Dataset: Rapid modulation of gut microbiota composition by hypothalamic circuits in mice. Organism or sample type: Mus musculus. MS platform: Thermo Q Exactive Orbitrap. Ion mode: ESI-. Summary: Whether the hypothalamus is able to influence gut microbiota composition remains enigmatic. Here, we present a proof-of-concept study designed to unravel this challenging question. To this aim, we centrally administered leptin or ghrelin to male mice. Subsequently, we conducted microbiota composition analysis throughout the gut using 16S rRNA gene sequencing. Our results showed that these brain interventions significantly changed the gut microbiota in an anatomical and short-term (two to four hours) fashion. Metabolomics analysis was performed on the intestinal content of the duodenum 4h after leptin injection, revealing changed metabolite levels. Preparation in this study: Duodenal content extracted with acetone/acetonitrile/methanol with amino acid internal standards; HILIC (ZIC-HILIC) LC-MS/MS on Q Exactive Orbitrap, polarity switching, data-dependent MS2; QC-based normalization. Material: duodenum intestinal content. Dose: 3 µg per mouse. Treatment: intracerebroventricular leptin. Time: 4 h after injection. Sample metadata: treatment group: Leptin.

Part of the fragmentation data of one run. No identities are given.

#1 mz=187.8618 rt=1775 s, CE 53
61.9884:100  141.8695:55  159.8800:37  187.8622:5.

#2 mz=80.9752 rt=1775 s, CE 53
62.7381:100  61.3754:95  71.8456:94  73.0147:89  50.1271:88  57.3163:85  59.4065:81.

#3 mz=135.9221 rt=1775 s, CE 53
61.9883:100  65.0148:8  67.9585:6  50.9819:6.

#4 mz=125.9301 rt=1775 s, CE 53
125.9303:100  91.9908:60  86.5821:32  67.1096:30  65.0778:28.

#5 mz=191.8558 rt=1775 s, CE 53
61.9883:100  145.8635:33  91.9903:25  130.0688:17.

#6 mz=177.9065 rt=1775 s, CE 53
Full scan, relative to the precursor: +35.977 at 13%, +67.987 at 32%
61.9884:100  91.9911:22  164.7911:12  78.6583:12  79.3056:11  71.7159:11  60.2042:11.

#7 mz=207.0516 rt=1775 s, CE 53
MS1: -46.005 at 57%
61.9884:100  91.9885:20  166.7988:18  105.1244:18  85.9917:15  53.9981:14  110.8767:14.

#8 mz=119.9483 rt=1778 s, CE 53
61.9883:100.

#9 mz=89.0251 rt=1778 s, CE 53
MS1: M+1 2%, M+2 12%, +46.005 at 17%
89.0251:100  72.0747:5  68.1013:5  74.9300:5  66.0513:4  56.0641:4  59.9025:4  83.0706:4  53.9687:4  61.9538:4  82.0971:4  85.0033:4  52.0726:4  57.0712:4.

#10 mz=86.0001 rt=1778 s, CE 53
86.0002:100  66.9253:5  55.9161:4  58.0472:4  53.0567:4.

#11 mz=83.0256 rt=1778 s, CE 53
83.0256:100  72.1558:14  74.3558:13  50.7764:12  50.8705:10.

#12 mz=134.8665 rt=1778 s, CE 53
134.8669:100  92.0262:67  65.0145:30  99.9272:15  91.9907:13  85.0733:13.

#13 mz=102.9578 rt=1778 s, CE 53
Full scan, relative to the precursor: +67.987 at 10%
61.9885:100  64.4949:24  79.7868:24  56.7813:22  63.4154:20  70.9483:19.

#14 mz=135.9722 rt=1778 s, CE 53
61.9883:100  135.9722:12  91.9896:8  87.9402:7  99.0773:6.

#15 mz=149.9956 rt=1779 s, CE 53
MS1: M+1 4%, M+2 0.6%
91.9924:100  112.2162:65  145.9455:54  81.3202:54  92.9292:50.

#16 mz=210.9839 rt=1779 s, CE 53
68.9958:100  91.9884:72  92.3307:47  136.4641:47  92.8927:46  157.3422:42  85.6756:40.

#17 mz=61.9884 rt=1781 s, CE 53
61.9883:100.

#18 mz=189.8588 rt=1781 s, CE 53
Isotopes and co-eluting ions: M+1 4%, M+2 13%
61.9883:100  143.8663:49  161.8771:29  189.8599:6  134.1192:5  98.8765:5  91.9921:5  151.8612:5.

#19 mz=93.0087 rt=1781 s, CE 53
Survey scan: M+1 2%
93.0104:100  65.0146:91  65.9987:30  75.9896:25  65.0113:24.

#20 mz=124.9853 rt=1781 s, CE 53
61.9883:100  96.9613:10.

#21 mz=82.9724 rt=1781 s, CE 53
68.9702:100  65.0319:99  54.9751:83.

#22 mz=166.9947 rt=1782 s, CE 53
68.9958:100  91.9918:27  154.4153:21  122.8137:19  78.3962:19  74.4268:19  57.8163:18  70.9751:17  62.5825:17.

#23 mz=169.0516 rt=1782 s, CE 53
91.9912:100  169.0518:84  96.8661:60  83.0148:58  62.9116:52  84.1109:48  55.9615:46.

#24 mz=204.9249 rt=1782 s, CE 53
61.9883:100  93.9291:6  77.9392:6  57.9471:6.

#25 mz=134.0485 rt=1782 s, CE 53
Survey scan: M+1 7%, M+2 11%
134.0488:100  107.0378:53  89.9003:33  118.7974:32  120.7340:31  52.6230:27  66.1572:25.

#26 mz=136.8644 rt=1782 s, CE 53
136.8642:100  93.0355:56  91.9929:42  133.8734:31.

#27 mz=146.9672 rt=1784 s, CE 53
61.9883:100.

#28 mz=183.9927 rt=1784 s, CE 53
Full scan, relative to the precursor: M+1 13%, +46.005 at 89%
68.9958:100  69.9992:45  113.9903:21  112.9871:9.

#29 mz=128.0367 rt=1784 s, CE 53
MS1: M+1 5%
128.0367:100  91.9931:18  85.1710:14  96.3117:14  55.2359:13  74.0912:12.

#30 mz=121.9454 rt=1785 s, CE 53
61.9884:100.
